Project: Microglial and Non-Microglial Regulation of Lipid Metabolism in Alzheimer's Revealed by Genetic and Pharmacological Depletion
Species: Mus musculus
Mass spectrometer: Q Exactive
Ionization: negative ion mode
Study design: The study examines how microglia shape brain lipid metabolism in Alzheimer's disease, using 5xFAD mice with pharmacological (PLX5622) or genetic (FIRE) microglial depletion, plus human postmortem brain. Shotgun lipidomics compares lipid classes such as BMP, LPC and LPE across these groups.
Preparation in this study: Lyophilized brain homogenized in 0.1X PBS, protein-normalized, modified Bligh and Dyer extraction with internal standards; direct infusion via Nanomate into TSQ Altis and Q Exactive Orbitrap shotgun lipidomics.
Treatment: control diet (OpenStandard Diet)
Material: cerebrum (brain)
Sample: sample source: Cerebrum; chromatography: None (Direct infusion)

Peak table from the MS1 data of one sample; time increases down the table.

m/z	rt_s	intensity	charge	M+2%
645.910	38	1.3e4	-	-
686.951	38	1.2e4	-	-
622.955	38	1.2e4	-	-
950.919	38	1.1e4	-	-
880.941	38	1.1e4	-	-
940.924	38	1.0e4	-	-
579.408	38	9.9e3	-	-
836.941	38	9.7e3	-	-
636.954	38	9.7e3	-	-
700.937	38	3.2e4	-	-
924.926	38	2.4e4	-	-
774.935	38	2.4e4	-	-
833.927	38	2.3e4	-	-
767.935	38	2.2e4	-	-
761.898	38	1.8e4	-	-
961.884	38	1.7e4	-	-
968.941	38	1.7e4	-	-
783.929	38	1.7e4	1	-
906.923	38	1.6e4	-	-
559.455	38	1.3e4	-	-
721.500	38	1.2e4	-	-
634.334	38	1.0e4	-	-
942.418	39	2.1e4	-	-
643.947	39	1.4e4	-	-
728.009	39	1.2e4	-	-
848.635	39	9.6e3	-	-
933.919	39	1.4e4	-	-
868.947	39	1.3e4	-	-
804.536	40	1.6e4	-	-
725.434	40	9.1e3	-	-
652.344	40	8.2e3	-	-
807.533	40	7.2e3	-	-
901.541	41	1.7e4	-	-
867.519	41	9.7e3	-	-
741.428	41	7.4e3	-	-
680.339	43	1.1e3	-	-
834.947	44	1.5e3	-	-
918.946	44	9.7e2	-	-
617.573	44	9.5e2	-	-
606.339	44	9.0e2	-	-
736.948	44	8.1e2	-	-
833.927	44	1.8e3	-	-
636.954	44	1.4e3	-	-
666.360	44	1.4e3	-	-
784.950	44	1.3e3	-	-
570.963	44	1.3e3	-	-
566.951	44	1.2e3	-	-
818.951	44	1.2e3	-	-
955.927	44	1.1e3	-	-
987.918	44	1.0e3	-	-
852.935	44	1.0e3	-	-
820.532	44	9.3e2	-	-
594.302	44	8.6e2	-	-
617.587	44	8.2e2	-	-
936.917	44	7.9e2	-	-
570.946	45	1.5e3	-	-
821.934	45	1.3e3	-	-
718.957	45	1.0e3	-	-
640.308	45	1.0e3	-	-
710.421	45	9.3e2	-	-
617.597	45	7.9e2	-	-
734.458	45	1.4e3	2	-
921.927	45	1.3e3	-	-
786.928	45	1.2e3	-	-
706.391	45	1.1e3	-	-
722.386	45	1.0e3	-	-
608.354	45	1.0e3	-	-
810.941	45	9.8e2	-	-
722.512	46	1.6e3	-	-
664.380	46	1.5e3	-	-
793.505	46	1.4e3	-	-
770.950	46	1.2e3	-	-
838.937	46	1.1e3	-	-
862.651	46	1.1e3	-	-
697.354	46	1.1e3	-	-
724.484	46	1.1e3	-	-
721.500	46	1.1e3	-	-
907.635	46	1.1e3	-	-
696.371	46	1.1e3	-	-
836.577	46	1.1e3	-	-
625.317	46	1.0e3	-	-
852.572	46	9.9e2	-	-
618.404	46	9.5e2	-	-
892.531	46	9.5e2	-	-
669.344	46	9.1e2	-	-
765.565	46	8.9e2	-	-
949.525	46	8.8e2	-	-
609.321	46	8.6e2	-	-
565.437	46	8.3e2	-	-
840.564	46	8.0e2	-	-
824.519	46	7.6e2	-	-
870.924	47	1.8e3	-	-
724.365	47	1.3e3	-	-
630.958	47	1.3e3	-	-
668.339	47	1.1e3	-	-
580.323	47	9.5e2	-	-
754.404	47	9.1e2	-	-
617.560	47	7.2e2	-	-
617.506	48	1.0e3	-	-
665.622	49	3.5e2	-	-
617.648	49	3.4e2	-	-
617.695	49	1.8e2	-	-
617.707	50	1.6e2	-	-
617.460	51	8.0e2	-	-
617.471	52	6.7e2	-	-
617.450	54	7.5e2	-	-
617.429	55	6.8e2	-	-
617.439	55	6.6e2	-	-
617.418	55	6.5e2	-	-
668.961	61	4.6e4	-	-
556.947	61	4.5e4	-	-
701.439	61	4.5e4	-	-
753.955	61	4.1e4	-	-
567.206	63	1.2e4	-	-
665.314	63	9.9e3	-	-
567.170	63	9.8e3	-	-
627.283	63	1.3e4	-	-
749.479	63	1.2e4	-	-
619.398	63	8.9e3	-	-
579.257	64	8.7e3	-	-
796.510	65	1.1e4	-	-
763.508	66	2.6e4	-	-
840.529	66	1.8e4	-	-
817.578	66	1.8e4	-	-
585.326	66	1.7e4	-	-
988.928	66	1.7e4	-	-
752.846	66	1.5e4	-	-
901.426	66	1.4e4	-	-
686.855	66	1.3e4	-	-
862.393	66	1.2e4	-	-
683.936	66	1.1e4	-	-
586.957	66	1.0e4	-	-
638.950	67	2.3e4	-	-
993.422	67	2.2e4	-	-
754.939	67	1.8e4	-	-
804.953	67	1.6e4	-	-
953.941	67	1.6e4	-	-
583.201	67	1.6e4	-	-
602.970	67	1.6e4	-	-
788.942	67	1.5e4	-	-
681.958	67	1.4e4	-	-
568.967	67	1.3e4	-	-
820.948	67	1.2e4	-	-
729.405	67	1.2e4	-	-
725.440	67	1.1e4	-	-
557.242	67	9.4e3	-	-
665.314	71	9.2e3	-	-
966.916	71	8.4e3	-	-
878.893	71	2.3e4	-	-
674.948	71	2.2e4	-	-
583.331	71	2.0e4	-	-
779.425	71	1.8e4	-	-
592.451	71	1.6e4	-	-
893.931	71	1.5e4	-	-
679.407	71	1.4e4	-	-
685.500	71	1.3e4	-	-
958.422	71	1.3e4	-	-
829.398	71	1.2e4	-	-
738.943	71	1.2e4	-	-
995.382	71	1.2e4	-	-
569.186	71	1.1e4	-	-
553.968	71	1.1e4	-	-
583.258	71	1.0e4	-	-
802.956	71	1.0e4	-	-
701.439	71	1.0e4	2	-
613.269	71	9.9e3	-	-
611.253	71	9.6e3	-	-
651.443	71	9.5e3	-	-
555.170	71	9.4e3	-	-
978.886	71	9.3e3	-	-
760.902	71	8.9e3	-	-
675.443	71	8.6e3	-	-
585.238	71	8.2e3	-	-
607.455	72	1.4e4	-	-
571.258	72	1.1e4	-	-
822.925	72	1.1e4	-	-
595.272	72	6.6e3	-	-
609.287	73	1.0e4	-	-
844.944	73	1.0e4	-	-
683.470	74	6.6e3	-	-
750.542	75	4.2e4	-	-
822.576	75	2.7e4	-	-
597.427	75	2.0e4	1	-
864.566	75	1.3e4	-	-
787.852	75	1.2e4	-	-
760.483	75	9.9e3	-	-
823.530	75	9.9e3	-	-
774.960	75	8.4e3	-	-
846.526	75	1.6e4	-	-
765.565	75	1.4e4	-	-
779.560	75	1.0e4	-	-
566.951	75	6.1e3	-	-
770.504	76	5.2e3	-	-
742.955	76	4.3e3	-	-
881.515	78	4.2e4	-	-
808.547	78	4.0e4	1	-
726.541	78	3.3e4	1	-
780.515	78	2.9e4	-	-
904.615	78	2.7e4	1	-
756.380	78	2.7e4	-	-
